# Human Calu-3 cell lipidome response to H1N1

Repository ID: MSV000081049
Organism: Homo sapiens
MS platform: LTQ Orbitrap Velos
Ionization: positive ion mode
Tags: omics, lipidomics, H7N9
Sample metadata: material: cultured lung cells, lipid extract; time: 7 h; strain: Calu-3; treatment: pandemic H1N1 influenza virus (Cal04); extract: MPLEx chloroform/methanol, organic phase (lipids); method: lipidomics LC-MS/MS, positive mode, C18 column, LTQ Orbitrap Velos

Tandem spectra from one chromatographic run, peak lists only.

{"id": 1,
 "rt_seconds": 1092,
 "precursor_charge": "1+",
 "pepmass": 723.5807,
 "peak_mz": [705.3048,625.6458,703.9381,664.8862,660.1952,563.2825,687.1920,643.3285,581.2896,662.2278,706.4224,580.4800,634.0738,381.3141,441.1892,384.0803,586.6219,183.9467,646.2437,666.8932,696.4818,635.2976,495.4283,555.2692,641.7753,450.3710,680.0582,622.1895,649.6439,641.1053,719.0432,623.2170,510.2114,523.2268,618.1440,720.0507],
 "abundance": [100,46,29,28,23,18,18,18,16,14,14,14,13,13,13,12,12,11,11,11,10,10,10,9,9,9,9,9,9,9,8,8,8,7,7,7]}

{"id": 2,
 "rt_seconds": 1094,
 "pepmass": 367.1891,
 "peak_mz": [326.1983,349.0841,308.9951,340.1210,350.1877,250.9402,331.2305,325.0818],
 "abundance": [100,86,30,15,11,3,3,2]}

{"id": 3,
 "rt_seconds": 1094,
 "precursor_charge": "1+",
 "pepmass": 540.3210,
 "peak_mz": [313.1194,184.9630,330.2306,288.2092,329.2275,312.2194,270.1983,311.2178,198.9788,287.2061,227.0097,201.1019,269.1958,241.0251,498.4066,104.1070,311.1039,252.1855,306.2186,212.9940,255.0408,184.0728,516.4186,480.3986,348.2405,251.1833],
 "abundance": [100,24,21,12,12,8,8,6,6,6,5,5,4,4,4,4,3,3,3,3,3,3,3,2,2,2]}

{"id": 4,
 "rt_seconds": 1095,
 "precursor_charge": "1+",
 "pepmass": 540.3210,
 "peak_mz": [480.4316,313.0993,312.1384,523.2722,311.2724,522.3530,184.9682,479.3702,240.9928,283.1195,509.8920,227.0479,255.0745,201.0607,498.4673,481.2391,507.2249,269.1506,198.9804,531.4197,484.3528,213.0839,504.3081,482.3417,425.9890,285.1722,341.3690,524.7189,533.5773,352.2671,368.4003,466.2636,477.3658,412.3204,475.6925,505.2767],
 "abundance": [100,75,74,68,34,29,27,23,22,18,16,16,15,12,11,10,10,9,8,7,7,5,5,5,4,4,3,3,3,3,3,2,2,2,2,2]}

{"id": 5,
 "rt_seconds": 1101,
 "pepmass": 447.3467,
 "peak_mz": [391.1475,429.2976,289.0781,430.4589,431.2286,405.1172,335.1964,327.2645,417.2201,141.1292,279.1398,307.1741,387.1613,411.2684,231.0764,389.2210,401.3321,99.1279,253.1039,175.0411,309.1529,392.0803,219.0196,388.3330,369.4357,402.2004,303.0947,353.2092],
 "abundance": [100,34,28,12,11,11,10,8,7,7,6,6,6,5,4,4,4,4,4,4,4,3,3,3,2,2,2,2]}

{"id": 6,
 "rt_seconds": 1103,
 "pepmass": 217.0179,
 "peak_mz": [157.0562,199.0591,155.0803,173.0962,176.0709,157.9659,147.0952,160.9812,128.9490,159.1502],
 "abundance": [100,55,31,27,24,16,9,7,7,3]}

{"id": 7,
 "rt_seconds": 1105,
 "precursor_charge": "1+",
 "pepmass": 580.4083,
 "peak_mz": [104.1069,273.1795,184.0727,146.0733,283.9978,260.0285,435.2677,316.0278,341.0297,152.0492,360.7715,261.0679,123.1176],
 "abundance": [100,84,72,12,8,8,7,7,6,6,6,6,6]}

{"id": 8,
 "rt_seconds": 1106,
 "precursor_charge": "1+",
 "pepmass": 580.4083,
 "peak_mz": [522.4108,562.3851,550.1560,521.4066,273.2162,466.4607,563.3484,183.9752,352.0837,524.3303,572.0529,364.4510,465.0343,544.2772,561.7238,564.1519,450.3887,520.1451,525.3659,532.1246,506.5936,539.0871,548.2460,537.2296,536.3627],
 "abundance": [100,35,13,11,9,7,6,6,5,5,4,4,4,4,4,4,3,3,3,3,3,2,2,2,2]}

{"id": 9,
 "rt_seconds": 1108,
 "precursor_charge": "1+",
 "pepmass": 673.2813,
 "peak_mz": [561.1557,331.0854,505.0931,198.9916,387.1476,617.2175,275.0227,449.0311,239.0459,349.0936,104.1069,147.1167,175.0154],
 "abundance": [100,75,56,28,26,20,9,9,9,5,4,3,3]}

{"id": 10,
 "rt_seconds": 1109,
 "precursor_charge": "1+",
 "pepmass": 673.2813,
 "peak_mz": [617.2327,655.4214,561.3391,618.2864,656.6143],
 "abundance": [100,7,6,6,3]}

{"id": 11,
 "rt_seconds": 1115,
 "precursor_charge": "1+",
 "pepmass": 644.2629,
 "peak_mz": [626.2653,225.9868,504.3742,306.0303,608.3026,627.1856,505.2178,288.9948,585.4196],
 "abundance": [100,10,9,7,5,4,3,2,2]}

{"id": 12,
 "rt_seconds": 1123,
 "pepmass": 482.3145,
 "peak_mz": [464.3252,341.2616,465.3869,482.3147,339.3131,340.2827,421.3346,462.3485],
 "abundance": [100,20,19,13,4,4,3,3]}

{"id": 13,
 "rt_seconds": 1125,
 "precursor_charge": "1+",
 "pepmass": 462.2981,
 "peak_mz": [419.2090,444.2202,308.2767,265.1993,339.2776,445.1494,155.0268,279.3385],
 "abundance": [100,21,15,10,3,3,2,2]}

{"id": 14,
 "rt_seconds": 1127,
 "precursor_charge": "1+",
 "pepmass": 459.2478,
 "peak_mz": [459.2512,418.1186,441.2033,339.3366,403.0244,361.2052,442.3385,417.1813,401.2151,335.2554,436.2426,279.0663,399.3098,423.1706,231.9779,271.2681,288.1373,410.7061,432.1730,419.0746,241.1992,416.1999,443.1490,313.2308,429.2254,347.1506,259.1510,421.1807,374.1412,159.0073,215.1488,245.2489],
 "abundance": [100,46,44,15,12,10,8,5,4,4,4,3,3,3,3,3,2,2,2,2,2,2,1,1,1,1,1,1,1,1,1,1]}

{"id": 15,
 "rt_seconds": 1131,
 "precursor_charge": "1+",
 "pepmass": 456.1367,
 "peak_mz": [433.1194,399.0775,415.1083,456.1352,417.0885,359.0466,443.1151],
 "abundance": [100,64,9,8,7,4,2]}

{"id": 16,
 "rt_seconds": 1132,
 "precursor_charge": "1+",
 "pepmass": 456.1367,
 "peak_mz": [415.0701,433.0716,416.0402],
 "abundance": [100,6,3]}

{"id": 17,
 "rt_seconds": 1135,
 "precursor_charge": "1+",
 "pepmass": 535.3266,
 "peak_mz": [517.2856,434.1193,504.5702,477.2543,518.3639,475.2808,526.2985,490.2933,479.2570,415.2322,474.1903,461.2619,516.5425,499.1888,492.3859,489.3407,433.2199,299.1739,413.2086,443.3761,473.1570,476.1517,491.4464,391.2966,311.2029,397.2793,416.9558,337.1029,493.3481,367.1410,215.1361,448.3605,313.1104,427.1703,457.2033,499.8397],
 "abundance": [100,74,43,35,32,23,23,22,20,19,18,18,16,15,12,12,11,10,10,9,9,9,8,8,8,8,7,7,7,7,6,6,6,6,6,6]}

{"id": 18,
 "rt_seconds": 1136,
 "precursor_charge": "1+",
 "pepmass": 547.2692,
 "peak_mz": [529.3829,530.4154,487.3010,491.2303,528.3607,486.2292,485.3153,488.2825,489.1327,490.4025,519.7325,495.7939,319.0809,441.2453,435.5285,503.4421,379.2056,506.0383,417.2157,427.2058,525.8002,305.2291,207.7936,511.6213,504.7898,265.0994,499.8040,461.2258,184.0660,512.5234,473.2675,434.2650,501.4203,407.4005,516.8388,442.2106],
 "abundance": [100,65,46,34,31,20,17,16,11,10,8,8,8,8,8,7,7,6,6,6,6,6,6,4,4,4,4,4,3,3,3,3,3,3,3,3]}

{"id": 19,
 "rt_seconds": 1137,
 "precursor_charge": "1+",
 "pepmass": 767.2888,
 "peak_mz": [433.1192,767.2886,399.0774,415.1086,273.1797,417.0880,359.0461],
 "abundance": [100,74,51,26,7,6,3]}

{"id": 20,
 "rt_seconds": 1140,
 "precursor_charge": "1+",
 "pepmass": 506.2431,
 "peak_mz": [489.3015,488.4592,365.3576,470.2918,450.2251,250.2308,433.1324,446.3231,460.3908,463.2771,379.0475,487.7266,445.4444,447.3026,104.0455,413.0965,462.4442,419.3128,285.0783,279.0708,444.3599,185.8566,184.0142,448.1180,424.1960,364.2818,465.3436,374.2713,474.4435,418.0847,380.1965,449.2266,416.3042,221.2677,366.2161,351.3532],
 "abundance": [100,65,44,26,20,20,16,14,12,10,10,9,8,7,7,6,6,5,5,5,5,5,5,5,5,5,5,5,5,5,4,4,3,3,3,3]}

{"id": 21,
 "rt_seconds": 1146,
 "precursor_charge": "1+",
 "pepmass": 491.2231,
 "peak_mz": [491.2193,435.1585,379.0962,378.0943,434.1573,323.0347,322.0309,321.0286,377.0904,184.0724,433.1426,263.0175,450.8954,147.0219,458.7708,157.8124,466.3396,175.0119,109.0429,124.9459,310.9921,310.9747],
 "abundance": [100,46,31,15,12,10,7,4,4,3,3,2,2,2,1,1,1,1,1,1,1,1]}

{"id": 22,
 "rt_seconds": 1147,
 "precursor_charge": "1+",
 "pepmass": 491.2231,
 "peak_mz": [435.1344,434.0973,379.2948,473.2361,472.3488,432.2328,475.1437,463.4273,378.2300,431.2069,377.2191,450.3221,433.0540,227.0194],
 "abundance": [100,21,16,16,6,6,6,5,5,5,5,4,4,2]}

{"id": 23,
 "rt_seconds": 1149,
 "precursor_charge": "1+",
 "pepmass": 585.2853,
 "peak_mz": [567.2787,568.3983,525.3025,527.2463,542.0132,555.2549,556.3616,526.3263,549.4678,371.2162,523.1450,510.3658,220.0031,524.5839,528.2054,356.2603,576.7150,440.4550,521.9987,354.2639,503.7099,498.3776,325.2028,511.2512,481.2194,479.1747,507.1407,326.1190,390.8034,575.0144,323.1233,309.3301,509.3049,497.3244,450.2052,337.1288],
 "abundance": [100,30,27,8,8,7,7,6,6,5,5,5,5,5,5,5,4,4,4,4,4,4,4,4,3,3,3,3,3,3,3,3,3,2,2,2]}

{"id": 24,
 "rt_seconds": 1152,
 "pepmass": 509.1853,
 "peak_mz": [453.1489,335.1306,271.1763,397.0530,279.0724,321.0246,491.2393,215.0824,223.0663,449.0788,241.2079,492.3025,183.9950,422.4192,464.1670,159.0254,446.1992,243.1963,451.0124,490.3291,454.1631],
 "abundance": [100,69,25,21,18,14,13,9,7,6,6,5,4,4,4,3,3,3,2,2,2]}

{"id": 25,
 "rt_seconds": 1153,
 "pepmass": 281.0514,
 "peak_mz": [263.1508,245.2021,264.0614,163.1923,168.8684,161.0645,221.1609,205.2198,207.1931,262.1949,167.1591,222.9561,237.1548,235.0816,210.2638,224.1357,241.0424,239.0477,239.8098,252.8642,170.1455,211.0945,225.1969,197.2529,171.0909,175.1879],
 "abundance": [100,43,36,12,9,8,7,6,6,6,6,5,5,5,5,4,4,4,4,3,3,3,3,2,2,2]}

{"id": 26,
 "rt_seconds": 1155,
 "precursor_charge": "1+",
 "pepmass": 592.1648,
 "peak_mz": [495.0750,513.0851,479.0437,551.1370,569.1464],
 "abundance": [100,39,10,5,3]}

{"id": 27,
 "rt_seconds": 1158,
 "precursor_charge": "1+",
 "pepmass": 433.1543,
 "peak_mz": [377.0736,335.1520,320.9760,279.0738,271.1938,245.0071,215.0538,322.8924],
 "abundance": [100,36,16,11,4,4,3,3]}

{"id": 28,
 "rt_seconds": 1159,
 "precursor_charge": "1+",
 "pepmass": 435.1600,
 "peak_mz": [379.0975,322.9083,324.8826,378.0937,320.9139,337.1926,417.1828,281.0621,228.9401,210.9642,335.2224,321.9656,279.3358,212.8345,377.2787,208.9851,323.9366,273.2213,418.2143,271.2754,280.0839,399.1827],
 "abundance": [100,88,36,32,28,26,15,9,8,7,7,6,4,3,3,3,3,3,3,3,2,2]}

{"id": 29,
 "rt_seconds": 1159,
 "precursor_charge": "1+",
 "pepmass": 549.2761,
 "peak_mz": [184.0731,104.1070,185.0768,462.2668,207.9971,342.3083,531.3624,461.2654,105.1099,444.2560],
 "abundance": [100,38,16,16,8,7,6,6,6,3]}

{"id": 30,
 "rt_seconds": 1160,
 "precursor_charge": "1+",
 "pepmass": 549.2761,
 "peak_mz": [531.4066,530.3942,184.0899,444.3495,462.2953,443.3535,489.2730,493.2089,461.2940,519.0853,532.4100,540.7559,488.5305,208.0083,491.2985,429.3618,505.0894,185.1078,449.2327,434.2251,463.9437],
 "abundance": [100,52,30,21,15,14,9,8,8,6,6,6,5,4,3,3,3,2,2,2,2]}

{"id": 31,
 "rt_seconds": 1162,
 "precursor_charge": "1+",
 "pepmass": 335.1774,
 "peak_mz": [279.1079,317.1944,243.1578,271.2918,277.2050,223.0532,293.3419,289.2619,281.2009,275.2422,130.0383,291.1211,205.2561,215.2073,181.1691,203.0827,299.1161,257.2795,272.9534,329.1392,151.0672,261.1898,244.0994,265.2663,285.3517],
 "abundance": [100,44,38,23,20,18,9,7,7,6,5,5,4,4,4,4,4,3,3,3,3,2,2,2,2]}

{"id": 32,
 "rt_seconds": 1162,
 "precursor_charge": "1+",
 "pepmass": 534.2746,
 "peak_mz": [433.1532,377.0907,321.0284,244.9969,288.9085,147.0204,474.8709,300.9090,147.1163],
 "abundance": [100,51,23,22,6,5,3,3,3]}

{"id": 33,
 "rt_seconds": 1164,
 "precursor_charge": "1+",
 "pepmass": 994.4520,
 "peak_mz": [933.8317,977.3684,932.6292,958.5964,975.6649,871.7266,921.2031,951.0776,950.2034,865.3236,909.0676,931.3894,965.4709,914.5211,641.8336,686.8853,650.3152,957.3582,981.2014,877.2533,876.4871,787.4419,776.2551,987.2349,730.1434,854.6855,806.9009,857.6010,670.8118,937.9347,891.5641,811.3282,656.3024,415.4472,733.8010,889.3563],
 "abundance": [100,75,72,66,64,47,45,45,44,43,43,42,41,35,33,31,30,29,29,29,28,27,25,25,25,25,24,23,23,23,22,21,21,21,20,20]}

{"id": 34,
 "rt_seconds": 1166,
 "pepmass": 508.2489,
 "peak_mz": [421.2357,491.2528,490.2194,449.9487,448.0986,463.1490,367.3212,435.1709,492.1598,499.9854,445.1800,452.2836,453.1899,297.1790,473.4076,321.0600,423.0543,480.2728,313.9965,354.3748,415.7136,428.0022,472.4282,422.1941,426.3467,464.1699,335.3139,506.1640,346.2945,467.2247,339.3457,402.1771,371.1313,271.2994,203.0048,434.3185],
 "abundance": [100,66,61,33,20,19,12,10,9,8,7,6,6,5,5,5,5,5,4,4,4,4,4,4,4,4,3,3,3,3,3,3,3,3,3,3]}

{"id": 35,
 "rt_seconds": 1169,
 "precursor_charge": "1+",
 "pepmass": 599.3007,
 "peak_mz": [581.1467,539.3085,563.1726,555.5993,535.9679,582.2930,576.8044,538.6297,540.0706,590.2775,456.1997,489.8529,564.3972,561.1871,511.0412,556.4404,313.1690,267.3309,557.3155,295.9293,483.0210,442.3522,537.5820,449.2761,388.1711,414.2361,571.3604,541.0220,462.9602,455.4986,321.1465,327.3013,502.2760,523.5737,517.2560,403.8136],
 "abundance": [100,46,30,29,29,22,20,19,18,13,11,11,10,10,10,10,9,9,9,8,8,8,7,7,7,7,6,6,6,6,6,6,6,6,6,6]}

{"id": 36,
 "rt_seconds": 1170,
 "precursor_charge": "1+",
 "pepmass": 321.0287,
 "peak_mz": [147.0219,303.0966,240.9847,255.0580,208.9694,211.1028,223.1631,279.1626,261.0854,271.3334,175.0658,275.2802,229.0891,304.0856,239.1400,161.0595,191.1064,258.2172,289.2371,263.1304,264.9669,164.9908,276.0852,243.0849,217.0949,291.0342,163.1131,233.8778,259.2154,199.1090,149.1531,125.1404,278.1431,183.0917,260.1033,292.2723],
 "abundance": [100,98,46,32,27,24,24,15,14,14,13,12,11,10,9,9,7,7,6,6,5,5,5,5,4,4,4,4,3,3,3,3,2,2,2,2]}

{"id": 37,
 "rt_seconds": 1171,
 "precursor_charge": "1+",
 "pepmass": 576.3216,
 "peak_mz": [559.2682,558.2008,433.2310,516.1144,514.9731,518.2303,541.3802,517.1051,568.2979,413.3518,490.9512,489.3071,545.8057,429.2936,549.3972,540.2917,531.7850,427.4458,560.0590,474.0508,548.2642,530.4701,519.2465,534.4854,409.2569,533.0832,495.4795,321.2372,567.6120,554.3535,436.1313,503.2354,478.4406,483.2696,492.0363,544.3284],
 "abundance": [100,56,21,19,17,13,13,13,10,10,10,9,8,8,7,7,6,6,6,6,6,6,6,6,6,5,5,5,5,5,5,4,4,4,4,4]}

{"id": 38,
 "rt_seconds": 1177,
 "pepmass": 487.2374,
 "peak_mz": [281.0128,235.0210,431.1422,217.0209,469.1356],
 "abundance": [100,58,15,6,3]}

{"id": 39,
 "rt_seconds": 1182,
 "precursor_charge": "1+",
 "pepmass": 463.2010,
 "peak_mz": [257.0335,463.1988,193.0621,163.0517,179.0466,177.0673,161.0362,431.1740,211.0728,197.0571,243.0175,165.0670,311.1402,367.2032,229.0988],
 "abundance": [100,64,45,19,10,9,9,8,7,4,4,3,3,2,2]}

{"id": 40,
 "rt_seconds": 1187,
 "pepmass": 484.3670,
 "peak_mz": [484.3657,104.1070,105.1103,184.0729,185.0766,106.1108,186.0775,125.0003],
 "abundance": [100,98,34,10,5,4,3,2]}
